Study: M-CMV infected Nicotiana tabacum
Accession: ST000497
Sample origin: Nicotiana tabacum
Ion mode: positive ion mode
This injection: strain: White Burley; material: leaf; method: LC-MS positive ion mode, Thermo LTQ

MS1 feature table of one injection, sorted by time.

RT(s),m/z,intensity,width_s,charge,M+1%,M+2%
346,696.2,5.4e4,5,-,-,-
346,331.3,5.3e4,3,-,-,-
346,885.5,3.8e4,3,-,-,-
346,999.1,2.8e4,3,1,80,-
346,735.8,2.2e4,6,1,56,-
346,599.4,1.6e4,5,-,-,-
346,871.0,1.5e4,6,-,-,-
346,964.3,1.5e4,3,-,-,-
346,984.4,1.3e4,3,-,-,-
346,677.7,1.2e4,6,-,-,-
346,897.8,1.1e4,17,-,-,-
347,712.9,4.2e4,10,1,41,-
347,882.8,3.0e4,5,-,-,-
347,955.9,2.8e4,8,-,-,-
347,865.9,2.7e4,8,-,-,-
347,721.8,2.5e4,8,-,-,-
347,670.3,2.2e4,5,-,-,-
347,957.5,2.1e4,4,-,-,-
347,870.9,2.0e4,12,-,-,-
347,994.0,1.9e4,8,1,81,-
347,680.9,1.8e4,9,-,-,-
347,938.8,1.7e4,4,-,-,-
347,568.7,1.6e4,5,-,-,-
347,668.8,1.6e4,4,-,-,-
347,313.4,1.5e4,3,-,-,-
347,868.1,1.5e4,4,-,-,-
347,780.7,1.4e4,3,-,-,-
347,801.8,1.3e4,6,-,-,-
347,710.8,1.3e4,6,-,-,-
347,988.9,1.3e4,4,-,-,-
347,848.7,1.1e4,9,-,-,-
347,977.3,2.0e4,8,1,81,-
347,105.2,1.8e4,8,-,-,-
347,968.6,1.8e4,9,-,-,-
347,864.2,1.8e4,9,-,-,-
347,695.4,1.7e4,4,-,-,-
347,948.9,1.6e4,6,1,90,-
347,729.9,1.5e4,6,-,-,-
347,104.1,1.5e4,2,-,-,-
347,798.8,1.5e4,4,-,-,-
